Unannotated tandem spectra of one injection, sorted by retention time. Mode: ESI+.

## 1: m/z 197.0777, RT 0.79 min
| m/z | rel. int. |
|---|---|
| 95.977 | 8 |
| 105.028 | 6 |
| 105.094 | 2 |
| 105.123 | 1 |
| 107.072 | 5 |
| 139.016 | 7 |
| 155.026 | 8 |
| 161.136 | 6 |
| 165.056 | 6 |
| 169.055 | 6 |
| 170.968 | 5 |
| 177.963 | 3 |
| 179.104 | 3 |
| 181.052 | 8 |
| 188.920 | 6 |
| 194.974 | 6 |
| 197.081 | 100 |

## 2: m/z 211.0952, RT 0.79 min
| m/z | rel. int. |
|---|---|
| 105.033 | 41 |
| 106.028 | 5 |
| 116.968 | 6 |
| 134.015 | 3 |
| 136.083 | 5 |
| 137.098 | 7 |
| 149.001 | 6 |
| 149.021 | 7 |
| 149.062 | 100 |
| 150.065 | 6 |
| 154.129 | 5 |
| 165.061 | 6 |
| 169.070 | 6 |
| 176.996 | 6 |
| 181.039 | 7 |
| 193.091 | 5 |
| 200.926 | 7 |
| 207.035 | 4 |

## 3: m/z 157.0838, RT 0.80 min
| m/z | rel. int. |
|---|---|
| 96.051 | 6 |
| 97.027 | 2 |
| 113.068 | 5 |
| 138.081 | 3 |
| 139.016 | 5 |
| 157.085 | 100 |

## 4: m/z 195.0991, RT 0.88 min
| m/z | rel. int. |
|---|---|
| 89.063 | 10 |
| 90.003 | 7 |
| 133.056 | 5 |
| 133.085 | 9 |
| 177.074 | 3 |
| 187.033 | 5 |
| 195.098 | 100 |

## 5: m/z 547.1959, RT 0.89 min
| m/z | rel. int. |
|---|---|
| 174.963 | 2 |
| 204.954 | 2 |
| 233.078 | 16 |
| 234.084 | 5 |
| 249.044 | 3 |
| 310.153 | 3 |
| 321.181 | 3 |
| 337.018 | 8 |
| 337.105 | 100 |
| 337.412 | 2 |
| 338.068 | 8 |
| 338.106 | 22 |
| 339.113 | 6 |
| 383.138 | 2 |

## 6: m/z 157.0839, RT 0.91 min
| m/z | rel. int. |
|---|---|
| 97.061 | 6 |
| 113.097 | 10 |
| 139.094 | 4 |
| 139.116 | 6 |
| 157.083 | 100 |

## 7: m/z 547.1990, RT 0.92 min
| m/z | rel. int. |
|---|---|
| 106.040 | 3 |
| 157.090 | 3 |
| 233.080 | 13 |
| 234.082 | 4 |
| 305.236 | 2 |
| 337.103 | 100 |
| 338.046 | 3 |
| 338.072 | 4 |
| 338.109 | 20 |
| 338.176 | 2 |
| 339.105 | 2 |
| 340.069 | 2 |
| 390.057 | 2 |
| 503.276 | 2 |

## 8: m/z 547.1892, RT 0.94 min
| m/z | rel. int. |
|---|---|
| 233.086 | 11 |
| 234.085 | 5 |
| 284.126 | 2 |
| 337.039 | 11 |
| 337.104 | 100 |
| 338.106 | 17 |
| 339.119 | 7 |
| 388.058 | 2 |
| 391.171 | 4 |
| 430.940 | 3 |
| 545.143 | 2 |

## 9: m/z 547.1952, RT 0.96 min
| m/z | rel. int. |
|---|---|
| 160.969 | 2 |
| 204.133 | 3 |
| 233.078 | 13 |
| 236.074 | 2 |
| 311.066 | 3 |
| 336.925 | 2 |
| 337.001 | 3 |
| 337.105 | 100 |
| 338.052 | 3 |
| 338.110 | 18 |
| 339.102 | 7 |
| 339.196 | 3 |
| 365.113 | 3 |
| 379.142 | 3 |
| 415.236 | 3 |
| 457.072 | 3 |

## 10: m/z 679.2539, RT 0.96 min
| m/z | rel. int. |
|---|---|
| 197.009 | 3 |
| 213.110 | 4 |
| 214.016 | 3 |
| 263.043 | 3 |
| 265.154 | 4 |
| 337.053 | 8 |
| 337.104 | 47 |
| 338.105 | 13 |
| 340.233 | 3 |
| 365.054 | 12 |
| 365.137 | 100 |
| 366.059 | 3 |
| 366.135 | 14 |
| 367.111 | 3 |
| 371.234 | 3 |
| 422.016 | 3 |
| 530.894 | 4 |
| 545.029 | 3 |

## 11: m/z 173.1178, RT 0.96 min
| m/z | rel. int. |
|---|---|
| 102.017 | 41 |
| 106.040 | 64 |
| 109.092 | 61 |
| 128.068 | 50 |
| 141.060 | 46 |
| 146.012 | 55 |
| 149.989 | 48 |
| 150.008 | 48 |
| 155.085 | 43 |
| 155.105 | 100 |
| 156.104 | 44 |
| 171.029 | 50 |

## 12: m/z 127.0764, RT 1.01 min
| m/z | rel. int. |
|---|---|
| 81.068 | 24 |
| 84.949 | 20 |
| 99.073 | 16 |
| 127.073 | 100 |

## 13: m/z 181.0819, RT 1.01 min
| m/z | rel. int. |
|---|---|
| 96.966 | 18 |
| 99.111 | 18 |
| 105.035 | 16 |
| 119.048 | 16 |
| 135.064 | 12 |
| 159.941 | 11 |
| 159.963 | 41 |
| 181.084 | 100 |

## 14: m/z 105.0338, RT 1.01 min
| m/z | rel. int. |
|---|---|
| 95.053 | 17 |
| 105.035 | 100 |

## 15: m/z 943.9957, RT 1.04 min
| m/z | rel. int. |
|---|---|
| 199.100 | 12 |
| 221.044 | 5 |
| 296.856 | 11 |
| 365.138 | 8 |
| 376.908 | 7 |
| 402.081 | 9 |
| 413.013 | 9 |
| 453.143 | 6 |
| 476.109 | 2 |
| 480.474 | 9 |
| 483.097 | 7 |
| 664.117 | 5 |
| 685.691 | 8 |
| 762.901 | 4 |
| 769.192 | 5 |
| 802.808 | 7 |
| 943.997 | 100 |

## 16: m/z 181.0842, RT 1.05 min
| m/z | rel. int. |
|---|---|
| 95.084 | 7 |
| 113.972 | 9 |
| 141.090 | 12 |
| 157.940 | 10 |
| 163.073 | 12 |
| 165.053 | 8 |
| 177.949 | 6 |
| 177.974 | 8 |
| 181.083 | 100 |

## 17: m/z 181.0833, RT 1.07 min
| m/z | rel. int. |
|---|---|
| 120.918 | 6 |
| 123.122 | 8 |
| 157.950 | 5 |
| 159.964 | 10 |
| 181.084 | 100 |

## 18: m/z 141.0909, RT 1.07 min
| m/z | rel. int. |
|---|---|
| 95.084 | 51 |
| 97.065 | 100 |
| 123.012 | 19 |
| 123.120 | 16 |
| 131.982 | 32 |
| 141.093 | 50 |

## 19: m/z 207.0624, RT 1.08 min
| m/z | rel. int. |
|---|---|
| 122.101 | 76 |
| 123.044 | 58 |
| 149.062 | 100 |
| 178.192 | 14 |
| 203.060 | 61 |

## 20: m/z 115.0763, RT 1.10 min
| m/z | rel. int. |
|---|---|
| 103.867 | 7 |
| 105.264 | 15 |
| 115.074 | 100 |

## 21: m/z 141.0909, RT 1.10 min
| m/z | rel. int. |
|---|---|
| 85.067 | 53 |
| 95.053 | 65 |
| 95.088 | 100 |
| 97.067 | 92 |
| 112.080 | 30 |
| 113.099 | 26 |
| 123.084 | 44 |

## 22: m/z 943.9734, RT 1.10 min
| m/z | rel. int. |
|---|---|
| 209.077 | 100 |
| 251.048 | 32 |
| 263.073 | 47 |
| 338.095 | 46 |
| 353.020 | 51 |
| 381.237 | 27 |
| 446.015 | 51 |
| 469.019 | 38 |
| 469.277 | 43 |
| 500.982 | 53 |
| 582.050 | 63 |
| 601.148 | 44 |
| 627.068 | 40 |
| 664.036 | 70 |
| 784.944 | 30 |
| 799.022 | 47 |
| 845.945 | 65 |
| 929.977 | 41 |

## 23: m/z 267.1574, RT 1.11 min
| m/z | rel. int. |
|---|---|
| 96.122 | 33 |
| 137.084 | 67 |
| 179.023 | 45 |
| 179.056 | 46 |
| 189.013 | 57 |
| 191.042 | 100 |
| 192.060 | 40 |
| 210.040 | 38 |
| 228.962 | 19 |
| 243.045 | 54 |
| 249.155 | 46 |
| 251.211 | 48 |
| 265.050 | 25 |

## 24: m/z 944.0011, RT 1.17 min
| m/z | rel. int. |
|---|---|
| 195.101 | 13 |
| 337.064 | 10 |
| 348.794 | 9 |
| 368.452 | 15 |
| 370.386 | 17 |
| 411.146 | 8 |
| 506.145 | 12 |
| 522.027 | 10 |
| 566.783 | 13 |
| 596.193 | 11 |
| 610.898 | 10 |
| 619.315 | 10 |
| 622.170 | 13 |
| 676.954 | 10 |
| 733.857 | 14 |
| 779.372 | 9 |
| 801.031 | 10 |
| 943.997 | 100 |

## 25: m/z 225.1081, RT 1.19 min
| m/z | rel. int. |
|---|---|
| 99.044 | 19 |
| 106.034 | 13 |
| 109.102 | 15 |
| 123.069 | 13 |
| 159.972 | 5 |
| 185.993 | 11 |
| 205.041 | 11 |
| 209.195 | 8 |
| 211.084 | 9 |
| 220.025 | 6 |
| 225.108 | 100 |

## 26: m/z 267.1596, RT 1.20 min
| m/z | rel. int. |
|---|---|
| 85.116 | 5 |
| 109.067 | 21 |
| 121.087 | 12 |
| 153.128 | 24 |
| 160.192 | 7 |
| 167.076 | 15 |
| 193.101 | 23 |
| 215.007 | 26 |
| 226.014 | 19 |
| 239.042 | 11 |
| 243.043 | 26 |
| 245.046 | 23 |
| 250.072 | 27 |
| 267.157 | 100 |

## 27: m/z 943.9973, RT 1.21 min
| m/z | rel. int. |
|---|---|
| 332.032 | 9 |
| 391.086 | 10 |
| 395.478 | 12 |
| 463.120 | 6 |
| 503.050 | 5 |
| 554.986 | 11 |
| 570.990 | 7 |
| 630.021 | 5 |
| 647.101 | 9 |
| 656.742 | 11 |
| 773.150 | 7 |
| 775.195 | 4 |
| 778.695 | 4 |
| 794.699 | 6 |
| 943.998 | 100 |

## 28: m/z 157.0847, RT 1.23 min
| m/z | rel. int. |
|---|---|
| 81.068 | 7 |
| 86.070 | 8 |
| 96.088 | 7 |
| 97.062 | 7 |
| 111.082 | 4 |
| 139.077 | 11 |
| 140.114 | 4 |
| 141.089 | 7 |
| 157.083 | 100 |

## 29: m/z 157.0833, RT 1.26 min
| m/z | rel. int. |
|---|---|
| 99.035 | 15 |
| 109.086 | 9 |
| 110.102 | 16 |
| 129.087 | 4 |
| 139.047 | 16 |
| 139.077 | 35 |
| 157.087 | 100 |

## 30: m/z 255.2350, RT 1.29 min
| m/z | rel. int. |
|---|---|
| 135.077 | 18 |
| 135.116 | 13 |
| 143.110 | 31 |
| 153.083 | 12 |
| 155.110 | 17 |
| 163.077 | 100 |
| 195.101 | 16 |
| 195.209 | 20 |
| 205.043 | 17 |
| 221.082 | 16 |
| 231.071 | 14 |
| 233.046 | 12 |
| 237.176 | 14 |
| 237.215 | 48 |
| 239.127 | 17 |
| 245.072 | 18 |
| 247.076 | 19 |
| 255.232 | 40 |

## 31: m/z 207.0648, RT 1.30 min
| m/z | rel. int. |
|---|---|
| 105.035 | 19 |
| 157.077 | 25 |
| 197.877 | 8 |
| 207.066 | 100 |

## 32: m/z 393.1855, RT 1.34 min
| m/z | rel. int. |
|---|---|
| 106.043 | 6 |
| 112.040 | 4 |
| 164.108 | 4 |
| 183.072 | 8 |
| 183.099 | 12 |
| 184.108 | 5 |
| 225.185 | 5 |
| 233.078 | 100 |
| 234.024 | 5 |
| 234.083 | 13 |
| 235.093 | 4 |
| 261.114 | 4 |
| 299.126 | 7 |
| 327.177 | 5 |
| 349.154 | 5 |
| 350.192 | 4 |
| 371.184 | 4 |
| 389.241 | 5 |

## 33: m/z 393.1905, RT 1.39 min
| m/z | rel. int. |
|---|---|
| 97.027 | 4 |
| 149.020 | 4 |
| 150.022 | 3 |
| 153.872 | 4 |
| 181.096 | 3 |
| 183.094 | 14 |
| 217.074 | 5 |
| 231.018 | 5 |
| 233.078 | 100 |
| 234.087 | 10 |
| 235.062 | 6 |
| 236.060 | 3 |
| 251.096 | 3 |
| 308.040 | 2 |
| 341.161 | 3 |
| 345.073 | 3 |
| 345.224 | 3 |
| 359.163 | 3 |

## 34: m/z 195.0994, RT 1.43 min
| m/z | rel. int. |
|---|---|
| 105.026 | 6 |
| 133.081 | 6 |
| 175.085 | 11 |
| 177.166 | 9 |
| 181.042 | 9 |
| 195.097 | 100 |

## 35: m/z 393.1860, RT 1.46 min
| m/z | rel. int. |
|---|---|
| 147.166 | 3 |
| 183.097 | 15 |
| 188.008 | 4 |
| 195.084 | 3 |
| 232.061 | 3 |
| 233.076 | 100 |
| 234.082 | 19 |
| 235.058 | 4 |
| 235.074 | 3 |
| 238.999 | 6 |
| 247.067 | 2 |
| 253.101 | 3 |
| 365.195 | 2 |
| 371.050 | 3 |
| 372.199 | 3 |
| 377.143 | 3 |
| 389.263 | 3 |
| 391.236 | 3 |

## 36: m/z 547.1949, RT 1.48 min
| m/z | rel. int. |
|---|---|
| 163.064 | 2 |
| 211.007 | 2 |
| 226.966 | 3 |
| 233.078 | 20 |
| 265.247 | 2 |
| 337.027 | 3 |
| 337.106 | 100 |
| 338.055 | 4 |
| 338.111 | 23 |
| 339.107 | 7 |
| 340.127 | 2 |
| 369.126 | 4 |
| 385.107 | 2 |
| 385.187 | 4 |
| 387.150 | 2 |
| 388.177 | 3 |
| 407.055 | 2 |
| 411.188 | 3 |

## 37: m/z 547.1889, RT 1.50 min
| m/z | rel. int. |
|---|---|
| 126.107 | 3 |
| 163.076 | 2 |
| 203.026 | 2 |
| 216.023 | 3 |
| 233.078 | 11 |
| 234.083 | 3 |
| 301.172 | 2 |
| 337.105 | 100 |
| 338.012 | 3 |
| 338.049 | 2 |
| 338.109 | 38 |
| 339.114 | 5 |
| 347.108 | 2 |
| 472.906 | 2 |

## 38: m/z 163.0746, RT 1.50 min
| m/z | rel. int. |
|---|---|
| 105.036 | 13 |
| 163.074 | 100 |

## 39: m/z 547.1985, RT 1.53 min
| m/z | rel. int. |
|---|---|
| 107.862 | 2 |
| 183.066 | 2 |
| 233.080 | 22 |
| 257.032 | 2 |
| 303.151 | 2 |
| 337.104 | 100 |
| 338.103 | 26 |
| 339.120 | 7 |
| 355.196 | 2 |
| 364.194 | 2 |
| 375.073 | 3 |
| 400.040 | 2 |
| 499.169 | 2 |

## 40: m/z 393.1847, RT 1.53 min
| m/z | rel. int. |
|---|---|
| 175.138 | 6 |
| 183.097 | 11 |
| 191.070 | 15 |
| 199.141 | 6 |
| 207.075 | 6 |
| 209.084 | 11 |
| 221.050 | 5 |
| 221.089 | 6 |
| 227.161 | 5 |
| 233.075 | 100 |
| 234.001 | 6 |
| 234.084 | 21 |
| 237.096 | 5 |
| 277.171 | 6 |
| 349.116 | 10 |
| 355.154 | 6 |
| 375.041 | 6 |
| 378.329 | 5 |

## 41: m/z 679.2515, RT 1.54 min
| m/z | rel. int. |
|---|---|
| 229.082 | 2 |
| 251.046 | 2 |
| 259.078 | 3 |
| 327.058 | 2 |
| 337.009 | 6 |
| 337.103 | 80 |
| 337.248 | 3 |
| 338.077 | 4 |
| 338.107 | 10 |
| 360.141 | 3 |
| 365.135 | 100 |
| 366.139 | 27 |
| 367.073 | 2 |
| 367.116 | 3 |
| 368.820 | 2 |
| 421.155 | 4 |
| 451.100 | 3 |
| 635.139 | 3 |

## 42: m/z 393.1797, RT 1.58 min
| m/z | rel. int. |
|---|---|
| 137.047 | 4 |
| 169.053 | 11 |
| 181.085 | 11 |
| 191.028 | 7 |
| 191.066 | 6 |
| 195.109 | 6 |
| 207.041 | 7 |
| 233.002 | 7 |
| 233.032 | 7 |
| 233.078 | 100 |
| 234.081 | 30 |
| 263.018 | 6 |
| 284.041 | 7 |
| 327.049 | 5 |
| 345.134 | 6 |
| 351.253 | 6 |
| 356.182 | 4 |
| 377.334 | 7 |

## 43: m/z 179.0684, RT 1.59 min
| m/z | rel. int. |
|---|---|
| 133.105 | 100 |

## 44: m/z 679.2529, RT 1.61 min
| m/z | rel. int. |
|---|---|
| 105.028 | 3 |
| 204.959 | 2 |
| 243.105 | 7 |
| 337.019 | 3 |
| 337.109 | 66 |
| 338.083 | 8 |
| 338.116 | 13 |
| 339.097 | 2 |
| 365.049 | 2 |
| 365.135 | 100 |
| 366.134 | 19 |
| 367.117 | 2 |
| 384.048 | 3 |
| 421.073 | 3 |
| 476.256 | 3 |
| 524.032 | 2 |
| 543.132 | 2 |
| 609.291 | 2 |

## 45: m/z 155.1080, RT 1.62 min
| m/z | rel. int. |
|---|---|
| 83.088 | 11 |
| 87.043 | 20 |
| 93.069 | 5 |
| 95.090 | 14 |
| 97.064 | 20 |
| 105.036 | 14 |
| 109.068 | 25 |
| 109.106 | 100 |
| 119.083 | 18 |
| 121.032 | 23 |
| 122.021 | 23 |
| 127.090 | 12 |
| 128.151 | 17 |
| 131.975 | 33 |
| 137.051 | 15 |
| 155.110 | 52 |

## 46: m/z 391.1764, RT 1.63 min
| m/z | rel. int. |
|---|---|
| 149.063 | 6 |
| 167.028 | 15 |
| 181.027 | 5 |
| 181.064 | 6 |
| 181.076 | 5 |
| 232.107 | 5 |
| 233.004 | 6 |
| 233.076 | 100 |
| 234.051 | 6 |
| 234.078 | 12 |
| 235.057 | 11 |
| 235.088 | 5 |
| 245.069 | 6 |
| 251.068 | 7 |
| 277.223 | 5 |
| 342.165 | 7 |
| 354.159 | 5 |
| 359.224 | 5 |

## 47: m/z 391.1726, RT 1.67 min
| m/z | rel. int. |
|---|---|
| 167.045 | 8 |
| 181.083 | 6 |
| 229.085 | 3 |
| 233.007 | 3 |
| 233.041 | 12 |
| 233.080 | 100 |
| 234.065 | 11 |
| 235.017 | 5 |
| 235.090 | 7 |
| 253.053 | 3 |
| 267.055 | 2 |
| 293.147 | 6 |
| 324.832 | 3 |
| 325.017 | 5 |
| 325.096 | 5 |
| 327.027 | 3 |
| 343.181 | 3 |
| 389.474 | 6 |

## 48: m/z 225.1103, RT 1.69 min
| m/z | rel. int. |
|---|---|
| 105.031 | 13 |
| 109.104 | 3 |
| 131.079 | 11 |
| 151.071 | 15 |
| 159.106 | 7 |
| 160.981 | 15 |
| 161.983 | 11 |
| 167.069 | 12 |
| 179.077 | 8 |
| 192.036 | 14 |
| 193.074 | 15 |
| 206.121 | 11 |
| 207.029 | 10 |
| 208.143 | 12 |
| 215.028 | 10 |
| 225.112 | 100 |

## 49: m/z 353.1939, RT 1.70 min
| m/z | rel. int. |
|---|---|
| 82.117 | 11 |
| 179.112 | 11 |
| 181.051 | 21 |
| 181.084 | 100 |
| 182.083 | 14 |
| 183.099 | 33 |
| 184.102 | 11 |
| 187.065 | 12 |
| 195.065 | 48 |
| 195.099 | 46 |
| 196.118 | 17 |
| 197.071 | 14 |
| 211.034 | 13 |
| 238.111 | 14 |
| 274.080 | 9 |
| 285.164 | 13 |
| 309.010 | 10 |
| 351.193 | 11 |

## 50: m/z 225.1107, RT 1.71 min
| m/z | rel. int. |
|---|---|
| 105.029 | 91 |
| 189.045 | 100 |
| 190.027 | 96 |
| 209.053 | 98 |

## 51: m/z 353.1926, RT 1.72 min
| m/z | rel. int. |
|---|---|
| 105.037 | 31 |
| 127.080 | 22 |
| 165.080 | 18 |
| 170.052 | 27 |
| 173.105 | 19 |
| 181.082 | 100 |
| 183.099 | 85 |
| 195.028 | 35 |
| 195.060 | 81 |
| 195.093 | 52 |
| 219.076 | 24 |
| 226.095 | 26 |
| 234.113 | 21 |
| 237.216 | 14 |
| 247.065 | 19 |
| 249.076 | 21 |
| 330.043 | 29 |
| 351.208 | 15 |

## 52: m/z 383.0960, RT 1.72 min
| m/z | rel. int. |
|---|---|
| 127.107 | 44 |
| 183.105 | 52 |
| 185.053 | 41 |
| 195.029 | 36 |
| 195.100 | 63 |
| 196.084 | 45 |
| 204.084 | 47 |
| 211.103 | 35 |
| 213.030 | 40 |
| 222.051 | 40 |
| 225.111 | 100 |
| 240.129 | 36 |
| 249.101 | 47 |
| 271.090 | 39 |
| 275.081 | 44 |
| 331.191 | 35 |
| 349.225 | 35 |
| 381.137 | 35 |

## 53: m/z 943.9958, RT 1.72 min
| m/z | rel. int. |
|---|---|
| 240.077 | 75 |
| 289.066 | 65 |
| 341.125 | 34 |
| 371.919 | 89 |
| 426.809 | 59 |
| 491.044 | 55 |
| 505.148 | 100 |
| 505.181 | 49 |
| 563.506 | 22 |
| 589.153 | 49 |
| 651.295 | 36 |
| 658.945 | 43 |
| 684.331 | 33 |
| 714.231 | 52 |
| 734.998 | 43 |
| 753.157 | 51 |
| 870.167 | 45 |
| 925.281 | 28 |

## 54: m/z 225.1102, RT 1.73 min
| m/z | rel. int. |
|---|---|
| 100.993 | 10 |
| 104.998 | 5 |
| 119.086 | 9 |
| 127.120 | 6 |
| 160.077 | 6 |
| 191.128 | 7 |
| 207.095 | 4 |
| 215.020 | 7 |
| 225.111 | 100 |

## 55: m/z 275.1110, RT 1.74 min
| m/z | rel. int. |
|---|---|
| 105.038 | 67 |
| 125.086 | 81 |
| 164.079 | 43 |
| 216.871 | 79 |
| 225.052 | 72 |
| 239.106 | 94 |
| 247.092 | 100 |
| 257.154 | 21 |
| 258.134 | 46 |
| 259.123 | 64 |
| 259.158 | 43 |
| 273.068 | 69 |

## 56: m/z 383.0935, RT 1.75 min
| m/z | rel. int. |
|---|---|
| 181.085 | 61 |
| 183.074 | 61 |
| 183.096 | 100 |
| 185.040 | 56 |
| 190.943 | 55 |
| 195.100 | 75 |
| 213.111 | 63 |
| 220.039 | 56 |
| 223.123 | 66 |
| 225.005 | 54 |
| 225.108 | 61 |
| 225.125 | 54 |
| 247.022 | 66 |
| 247.055 | 78 |
| 247.085 | 56 |
| 250.046 | 86 |
| 289.086 | 92 |
| 303.175 | 68 |

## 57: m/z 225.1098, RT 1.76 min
| m/z | rel. int. |
|---|---|
| 101.059 | 14 |
| 105.068 | 3 |
| 181.089 | 10 |
| 189.106 | 15 |
| 197.086 | 10 |
| 206.057 | 10 |
| 207.072 | 12 |
| 207.135 | 10 |
| 225.110 | 100 |

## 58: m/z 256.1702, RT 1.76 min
| m/z | rel. int. |
|---|---|
| 96.087 | 5 |
| 97.061 | 7 |
| 103.078 | 7 |
| 105.011 | 8 |
| 132.939 | 6 |
| 133.089 | 10 |
| 139.144 | 6 |
| 163.075 | 23 |
| 163.142 | 5 |
| 171.138 | 7 |
| 179.081 | 8 |
| 193.080 | 7 |
| 219.215 | 10 |
| 221.119 | 6 |
| 236.258 | 7 |
| 239.147 | 100 |
| 240.142 | 10 |
| 241.135 | 8 |

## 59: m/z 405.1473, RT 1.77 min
| m/z | rel. int. |
|---|---|
| 97.089 | 6 |
| 105.032 | 6 |
| 131.089 | 12 |
| 162.051 | 7 |
| 179.071 | 6 |
| 189.170 | 6 |
| 218.081 | 8 |
| 232.003 | 7 |
| 233.082 | 100 |
| 234.089 | 13 |
| 243.096 | 6 |
| 245.110 | 7 |
| 270.332 | 8 |
| 273.121 | 6 |
| 303.132 | 9 |
| 337.105 | 12 |
| 363.126 | 6 |
| 372.268 | 7 |

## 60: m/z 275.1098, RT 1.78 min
| m/z | rel. int. |
|---|---|
| 102.025 | 11 |
| 111.076 | 10 |
| 113.117 | 9 |
| 178.996 | 7 |
| 186.092 | 9 |
| 188.069 | 10 |
| 215.017 | 8 |
| 215.061 | 8 |
| 233.101 | 19 |
| 241.102 | 10 |
| 247.025 | 9 |
| 247.086 | 14 |
| 248.989 | 8 |
| 251.028 | 13 |
| 257.127 | 10 |
| 263.102 | 14 |
| 273.189 | 10 |
| 275.110 | 100 |

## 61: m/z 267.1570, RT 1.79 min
| m/z | rel. int. |
|---|---|
| 125.093 | 18 |
| 149.123 | 12 |
| 179.038 | 11 |
| 187.037 | 27 |
| 201.018 | 21 |
| 209.085 | 16 |
| 215.023 | 11 |
| 221.073 | 28 |
| 227.149 | 16 |
| 227.256 | 6 |
| 231.135 | 19 |
| 238.044 | 21 |
| 245.048 | 15 |
| 249.076 | 14 |
| 249.133 | 19 |
| 251.203 | 18 |
| 265.154 | 16 |
| 267.160 | 100 |

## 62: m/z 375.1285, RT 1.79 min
| m/z | rel. int. |
|---|---|
| 89.063 | 10 |
| 105.036 | 8 |
| 136.121 | 8 |
| 149.057 | 12 |
| 159.097 | 10 |
| 183.098 | 10 |
| 195.067 | 9 |
| 201.082 | 9 |
| 215.084 | 11 |
| 233.076 | 9 |
| 267.050 | 9 |
| 279.009 | 9 |
| 305.078 | 14 |
| 313.130 | 16 |
| 353.142 | 9 |
| 354.242 | 10 |
| 373.273 | 11 |
| 375.128 | 100 |

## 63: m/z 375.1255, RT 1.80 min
| m/z | rel. int. |
|---|---|
| 148.971 | 6 |
| 173.010 | 8 |
| 179.061 | 7 |
| 180.951 | 5 |
| 186.058 | 8 |
| 199.174 | 7 |
| 217.046 | 7 |
| 217.070 | 6 |
| 221.075 | 5 |
| 221.123 | 7 |
| 224.063 | 6 |
| 231.072 | 5 |
| 240.013 | 5 |
| 249.052 | 5 |
| 281.091 | 9 |
| 356.133 | 9 |
| 373.178 | 8 |
| 375.127 | 100 |

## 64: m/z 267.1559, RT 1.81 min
| m/z | rel. int. |
|---|---|
| 137.090 | 19 |
| 168.097 | 21 |
| 181.075 | 25 |
| 191.030 | 26 |
| 209.116 | 18 |
| 210.011 | 25 |
| 227.050 | 23 |
| 231.214 | 21 |
| 239.132 | 23 |
| 244.991 | 22 |
| 245.070 | 33 |
| 247.084 | 19 |
| 248.225 | 19 |
| 249.115 | 27 |
| 251.187 | 21 |
| 264.073 | 21 |
| 265.073 | 29 |
| 267.153 | 100 |

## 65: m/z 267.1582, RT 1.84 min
| m/z | rel. int. |
|---|---|
| 95.078 | 65 |
| 98.979 | 74 |
| 155.113 | 35 |
| 167.105 | 81 |
| 183.002 | 53 |
| 183.095 | 65 |
| 188.056 | 66 |
| 197.050 | 57 |
| 209.095 | 58 |
| 221.102 | 70 |
| 226.009 | 42 |
| 229.081 | 65 |
| 245.021 | 88 |
| 249.069 | 78 |
| 251.117 | 55 |
| 255.045 | 65 |
| 263.052 | 100 |
| 265.147 | 97 |

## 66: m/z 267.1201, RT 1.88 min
| m/z | rel. int. |
|---|---|
| 97.054 | 57 |
| 105.033 | 50 |
| 133.105 | 64 |
| 143.073 | 40 |
| 179.002 | 42 |
| 207.212 | 36 |
| 209.113 | 76 |
| 227.012 | 68 |
| 231.173 | 41 |
| 233.189 | 40 |
| 240.160 | 57 |
| 244.068 | 32 |
| 245.052 | 48 |
| 247.021 | 64 |
| 251.084 | 33 |
| 257.999 | 55 |
| 263.066 | 50 |
| 265.144 | 100 |

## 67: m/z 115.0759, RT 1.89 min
| m/z | rel. int. |
|---|---|
| 97.043 | 18 |
| 97.063 | 18 |
| 115.078 | 100 |

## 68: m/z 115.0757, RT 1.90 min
| m/z | rel. int. |
|---|---|
| 113.973 | 10 |
| 114.101 | 13 |
| 115.049 | 21 |
| 115.079 | 100 |

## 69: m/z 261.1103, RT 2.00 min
| m/z | rel. int. |
|---|---|
| 107.064 | 4 |
| 143.095 | 1 |
| 159.076 | 3 |
| 161.123 | 2 |
| 162.206 | 2 |
| 167.105 | 3 |
| 179.104 | 1 |
| 187.107 | 3 |
| 190.064 | 3 |
| 209.072 | 4 |
| 225.154 | 6 |
| 231.014 | 6 |
| 232.120 | 2 |
| 247.095 | 4 |
| 261.110 | 100 |

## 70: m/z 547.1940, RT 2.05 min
| m/z | rel. int. |
|---|---|
| 233.071 | 14 |
| 234.076 | 3 |
| 291.085 | 2 |
| 337.103 | 100 |
| 338.074 | 9 |
| 338.112 | 21 |
| 340.124 | 2 |
| 365.002 | 2 |
| 545.126 | 2 |

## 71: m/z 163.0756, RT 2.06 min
| m/z | rel. int. |
|---|---|
| 91.053 | 9 |
| 105.008 | 13 |
| 105.038 | 52 |
| 107.013 | 4 |
| 147.048 | 10 |
| 163.072 | 100 |

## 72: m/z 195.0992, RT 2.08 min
| m/z | rel. int. |
|---|---|
| 150.989 | 5 |
| 169.041 | 6 |
| 174.023 | 6 |
| 195.099 | 100 |

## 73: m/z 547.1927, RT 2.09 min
| m/z | rel. int. |
|---|---|
| 217.041 | 2 |
| 228.035 | 2 |
| 233.036 | 3 |
| 233.078 | 13 |
| 234.021 | 3 |
| 234.888 | 2 |
| 249.128 | 2 |
| 261.116 | 2 |
| 275.026 | 2 |
| 279.105 | 2 |
| 315.111 | 3 |
| 337.024 | 8 |
| 337.104 | 100 |
| 338.109 | 18 |
| 365.135 | 2 |
| 384.121 | 2 |
| 389.087 | 2 |

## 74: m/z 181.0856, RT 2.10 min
| m/z | rel. int. |
|---|---|
| 111.071 | 67 |
| 113.964 | 45 |
| 115.075 | 46 |
| 123.086 | 33 |
| 125.098 | 54 |
| 152.042 | 78 |
| 163.079 | 100 |
| 163.153 | 50 |
| 165.021 | 43 |
| 165.092 | 77 |

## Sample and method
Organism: Homo sapiens
MS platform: maXis
Study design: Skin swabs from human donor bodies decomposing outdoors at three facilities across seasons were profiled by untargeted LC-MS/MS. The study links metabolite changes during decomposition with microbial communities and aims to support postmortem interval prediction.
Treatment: decomposition of donor body outdoors
Clinical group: deceased
Extract: 80% methanol
Material: skin swab
Method: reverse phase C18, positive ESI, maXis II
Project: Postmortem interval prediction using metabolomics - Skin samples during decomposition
